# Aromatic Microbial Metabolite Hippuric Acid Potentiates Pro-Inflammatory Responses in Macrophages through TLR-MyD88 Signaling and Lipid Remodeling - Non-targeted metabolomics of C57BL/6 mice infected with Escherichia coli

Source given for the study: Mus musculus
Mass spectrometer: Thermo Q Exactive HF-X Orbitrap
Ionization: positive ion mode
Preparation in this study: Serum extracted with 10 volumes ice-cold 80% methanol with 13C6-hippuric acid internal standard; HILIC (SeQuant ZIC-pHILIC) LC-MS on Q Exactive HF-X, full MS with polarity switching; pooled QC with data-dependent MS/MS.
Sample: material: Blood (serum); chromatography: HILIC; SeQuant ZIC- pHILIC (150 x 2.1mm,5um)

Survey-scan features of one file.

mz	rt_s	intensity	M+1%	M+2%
137.1062	286	1.2e5	-	-
155.1434	286	1.0e5	-	-
100.0760	288	1.7e6	-	-
192.1600	288	1.3e5	-	-
300.1446	288	1.1e5	-	-
195.0657	288	1.1e5	-	-
212.0900	289	4.9e5	-	-
327.2018	289	1.5e5	-	-
131.0859	289	1.1e5	-	-
172.1336	291	2.1e6	-	-
111.0556	291	3.5e5	-	-
342.1700	291	1.6e5	-	-
142.1110	291	1.2e5	-	-
305.2522	292	2.0e5	-	-
104.0729	292	2.0e5	-	-
137.1329	292	1.4e5	-	-
256.2639	292	1.1e5	-	-
129.1026	293	1.7e5	-	-
182.1908	293	1.1e5	-	-
181.1592	293	1.1e5	-	-
185.1290	294	1.1e5	-	-
191.0537	295	1.4e5	-	-
327.0786	295	1.3e5	-	-
124.0972	298	3.4e6	-	-
256.1550	298	1.1e5	-	-
127.0757	299	4.3e5	-	-
251.2011	299	1.5e5	-	-
79.0215	300	1.4e6	-	-
145.0976	300	1.2e5	-	-
122.0815	301	3.8e6	-	-
155.1436	301	1.3e5	-	-
146.1180	301	1.2e5	-	-
200.1287	301	1.1e5	-	-
111.0540	302	6.8e5	-	-
104.0721	302	5.4e5	-	-
313.9838	302	1.6e5	-	-
234.1859	302	1.1e5	-	-
141.1139	303	5.4e6	-	-
186.0862	303	1.2e6	-	-
383.2182	303	3.8e5	-	-
137.0462	303	1.2e5	-	-
59.0607	305	1.3e6	-	-
176.1140	306	3.6e6	-	-
61.0400	306	2.1e6	-	-
211.1336	306	1.2e5	-	-
330.0091	306	1.0e5	-	-
129.0550	307	1.2e5	-	-
113.0349	307	1.1e5	-	-
79.0215	308	1.2e6	-	-
200.1731	308	1.5e5	-	-
143.0707	308	1.3e5	-	-
156.9911	308	1.1e5	-	-
106.0655	309	1.3e5	-	-
212.1650	309	1.1e5	-	-
112.1205	310	1.4e5	-	-
232.1185	310	1.0e5	-	-
60.0447	311	4.1e5	-	-
343.2064	311	1.5e5	-	-
135.0989	311	1.3e5	-	-
207.1597	311	1.2e5	-	-
265.1804	311	1.2e5	-	-
182.1182	311	1.1e5	-	-
170.0969	311	1.1e5	-	-
149.1177	312	2.3e6	-	-
100.0760	312	1.6e6	-	-
79.0215	312	1.4e6	-	-
429.0894	312	1.4e5	-	-
212.0718	312	1.3e5	-	-
301.2057	312	1.0e5	-	-
173.0814	314	1.6e6	-	-
328.0121	314	1.2e5	-	-
227.1648	314	1.1e5	-	-
118.0866	316	3.3e6	-	-
117.1026	316	1.7e5	-	-
86.0967	316	1.1e5	-	-
85.1372	317	3.1e5	-	-
210.1705	317	1.2e5	-	-
110.0716	317	1.2e5	-	-
149.1329	317	1.1e5	-	-
138.0917	318	1.2e5	-	-
90.0553	318	1.1e5	-	-
185.1290	318	1.1e5	-	-
58.0649	319	1.2e5	-	-
327.0786	320	1.3e5	-	-
191.1436	320	1.1e5	-	-
208.1914	320	1.1e5	-	-
175.1106	321	3.8e6	-	-
164.0922	321	1.1e5	-	-
200.1651	323	1.3e5	-	-
170.2609	323	1.1e5	-	-
299.2586	323	1.1e5	-	-
200.1287	323	1.1e5	-	-
68.1297	324	1.3e6	-	-
212.0897	324	5.3e5	-	-
104.0688	324	2.2e5	-	-
315.1228	324	1.7e5	-	-
203.1841	324	1.4e5	-	-
240.1713	324	1.2e5	-	-
406.2230	324	1.2e5	-	-
137.1063	324	1.1e5	-	-
154.0867	325	1.0e5	-	-
118.0866	326	3.3e6	-	-
169.2576	326	2.8e6	-	-
61.0400	326	2.3e6	-	-
66.1157	326	1.0e6	-	-
220.0779	326	1.5e5	-	-
278.2485	326	1.5e5	-	-
336.1811	326	1.4e5	-	-
113.0713	326	1.3e5	-	-
316.1624	326	1.2e5	-	-
124.0973	327	3.2e6	-	-
84.1262	327	8.4e5	-	-
86.1295	327	4.0e5	-	-
101.0712	327	2.2e5	-	-
176.1005	327	1.2e5	-	-
216.1237	327	1.2e5	-	-
131.0860	327	1.1e5	-	-
114.0731	328	5.1e5	-	-
212.0595	328	3.7e5	-	-
158.0904	328	3.6e5	-	-
220.1827	328	2.3e5	-	-
110.0781	328	1.5e5	-	-
98.0780	328	1.3e5	-	-
137.0253	328	1.3e5	-	-
177.1200	328	1.3e5	-	-
143.0707	328	1.2e5	-	-
263.2376	328	1.1e5	-	-
175.1107	329	5.4e6	-	-
152.1081	329	3.1e5	-	-
87.1367	329	2.7e5	-	-
351.2203	329	1.4e5	-	-
244.2277	329	1.3e5	-	-
212.1285	329	1.3e5	-	-
140.0798	331	5.8e5	-	-
264.2539	331	1.2e5	-	-
240.1099	331	1.0e5	-	-
111.0815	332	2.3e6	-	-
73.0650	332	1.8e6	-	-
128.1017	332	1.7e6	14	-
178.1182	332	3.3e5	-	-
174.1073	332	2.0e5	-	-
186.1130	332	1.7e5	-	-
247.2273	332	1.3e5	-	-
232.1186	332	1.2e5	-	-
167.1435	332	1.2e5	-	-
89.0600	333	1.8e6	-	-
414.2459	333	5.1e5	-	-
387.2021	333	3.7e5	-	-
254.0914	333	1.9e5	-	-
88.1124	333	1.6e5	-	-
166.0868	333	1.6e5	-	-
345.0877	333	1.3e5	-	-
192.1236	333	1.1e5	-	-
61.0400	334	2.1e6	-	-
217.1407	334	2.2e5	-	-
129.0550	334	1.1e5	-	-
101.0712	335	2.2e5	-	-
176.0951	335	1.8e5	-	-
283.1658	335	1.3e5	-	-
294.2432	335	1.0e5	-	-
155.1183	336	1.3e5	-	-
265.1805	336	1.1e5	-	-
172.1337	337	2.3e6	-	-
169.0847	337	4.5e5	-	-
196.0644	337	1.5e5	-	-
268.1548	337	1.2e5	-	-
138.0918	337	1.1e5	-	-
199.1170	337	1.0e5	-	-
118.0866	338	4.3e6	-	-
83.0607	338	1.3e6	-	-
176.1187	338	5.5e5	-	-
227.1283	338	1.5e5	-	-
279.2324	338	1.4e5	-	-
314.1797	338	1.2e5	-	-
176.0963	338	1.1e5	-	-
124.0973	340	3.7e6	-	-
86.0603	340	2.0e6	-	-
79.0215	340	1.5e6	-	-
129.1027	340	2.1e5	-	-
117.1026	340	1.6e5	-	-
191.0537	340	1.2e5	-	-
208.1914	340	1.2e5	-	-
212.1129	340	1.2e5	-	-
149.1329	340	1.1e5	-	-
122.0816	341	4.6e6	-	-
176.1206	341	2.2e5	-	-
234.1859	341	1.3e5	-	-
201.1127	341	1.1e5	-	-
59.0607	342	1.6e6	-	-
83.0606	342	1.2e6	-	-
212.0899	342	6.6e5	-	-
327.3819	342	1.4e5	-	-
388.2546	342	1.3e5	-	-
187.1334	342	1.1e5	-	-
70.0654	342	1.1e5	-	-
104.0459	343	1.2e5	-	-
240.1712	343	1.1e5	-	-
225.1854	344	1.5e5	-	-
447.3476	344	1.3e5	-	-
183.1749	344	1.2e5	-	-
